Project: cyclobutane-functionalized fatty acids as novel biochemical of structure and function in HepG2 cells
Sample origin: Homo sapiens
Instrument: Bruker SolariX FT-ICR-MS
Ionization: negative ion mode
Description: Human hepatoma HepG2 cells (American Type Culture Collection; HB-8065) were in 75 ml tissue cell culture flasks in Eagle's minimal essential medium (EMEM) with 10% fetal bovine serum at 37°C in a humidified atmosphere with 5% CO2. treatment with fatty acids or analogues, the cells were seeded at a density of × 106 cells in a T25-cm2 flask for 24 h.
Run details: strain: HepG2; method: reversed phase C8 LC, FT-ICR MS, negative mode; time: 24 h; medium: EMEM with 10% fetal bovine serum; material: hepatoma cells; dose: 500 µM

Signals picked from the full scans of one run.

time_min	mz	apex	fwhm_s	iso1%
24.23	878.191	1.9e5	11	-
24.24	655.502	2.4e5	7	35
24.26	786.546	1.2e6	14	47
24.26	850.537	2.8e5	32	62
24.26	801.527	1.5e5	16	-
24.29	773.515	4.0e5	10	39
24.29	794.490	2.1e5	12	-
24.29	743.506	1.8e5	9	56
24.33	859.510	1.6e6	10	48
24.35	922.583	4.9e5	11	56
24.35	830.533	2.6e5	22	70
24.35	866.508	1.8e5	17	-
24.35	580.484	1.5e5	8	-
24.36	733.469	3.1e5	20	-
24.36	847.567	2.4e5	50	-
24.38	736.475	1.2e6	12	52
24.39	683.532	4.5e5	13	42
24.39	706.323	1.9e5	9	-
24.41	732.465	6.0e5	17	-
24.42	827.082	1.4e5	31	-
24.44	295.196	4.8e5	6	-
24.44	820.505	3.3e5	13	55
24.45	758.515	6.9e5	13	39
24.45	758.479	4.1e5	12	44
24.48	709.546	2.9e5	11	52
24.48	760.545	2.1e5	16	71
24.50	885.524	1.0e7	11	52
24.50	295.196	6.0e5	6	49
24.50	717.491	2.5e5	12	-
24.50	953.508	1.9e5	8	-
24.51	835.511	1.3e6	12	45
24.51	1771.981	2.2e5	9	90
24.51	442.786	1.5e5	11	66
24.51	707.531	1.4e5	24	-
24.53	733.533	1.5e5	81	-
24.54	686.462	4.6e5	13	40
24.54	718.494	1.5e5	11	-
24.55	906.589	2.0e5	10	64
24.57	784.530	7.0e5	13	44
24.58	861.526	2.4e6	13	53
24.58	287.195	1.4e5	13	52
24.60	761.534	5.6e5	12	24
24.60	681.516	2.4e5	15	53
24.64	760.531	1.0e6	12	-
24.64	784.494	2.7e5	23	-
24.67	786.546	1.7e6	13	47
24.67	712.476	5.1e5	13	-
24.67	696.283	2.4e5	12	37
24.69	785.497	1.7e5	18	-
24.70	786.564	1.4e5	12	-
24.73	873.525	3.9e5	10	77
24.73	911.538	3.5e5	8	59
24.73	744.545	2.4e5	11	41
24.75	683.532	4.2e5	9	52
24.75	788.551	2.4e5	14	-
24.79	747.500	2.5e6	9	40
24.79	800.524	2.5e5	33	-
24.79	563.332	1.7e5	7	-
24.79	249.182	1.4e5	9	-
24.81	834.506	1.5e6	15	-
24.81	709.546	2.0e5	13	69
24.82	773.514	2.4e5	11	-
24.82	899.538	1.4e5	13	-
24.85	1012.591	2.6e5	9	-
24.87	874.593	3.5e5	76	-
24.87	750.489	1.8e5	11	-
24.88	762.489	2.6e6	12	49
24.88	254.179	1.4e5	11	46
24.91	262.851	1.4e5	13	-
24.93	788.503	2.3e6	12	56
24.94	827.083	1.4e5	49	-
24.97	913.554	4.4e5	8	48
24.97	952.205	2.9e5	8	86
24.97	645.437	1.6e5	20	-
25.00	848.579	8.1e5	98	56
25.00	951.204	2.8e5	9	-
25.05	295.868	5.3e5	5	54
25.05	1776.007	1.9e5	5	-
25.08	887.540	9.6e6	9	52
25.08	713.479	2.5e5	8	-
25.09	599.489	2.5e5	11	37
25.09	955.523	2.0e5	7	-
25.09	443.794	1.4e5	8	46
25.09	850.585	1.4e5	86	-
25.11	875.596	2.1e5	41	-
25.11	1628.002	1.5e5	8	-
25.12	582.500	1.4e6	10	49
25.15	950.613	3.3e5	10	45
25.17	734.353	2.8e5	8	-
25.20	875.540	2.9e5	9	47
25.20	804.555	1.4e5	13	-
25.21	810.508	6.7e5	14	40
25.21	901.554	2.6e5	9	62
25.26	738.490	1.0e7	13	47
25.26	246.178	6.1e5	4	45
25.26	254.851	5.0e5	5	49
25.26	1477.950	2.3e5	9	94
25.26	369.262	1.5e5	11	-
25.27	863.541	1.5e6	11	54
25.27	765.475	1.4e5	5	-
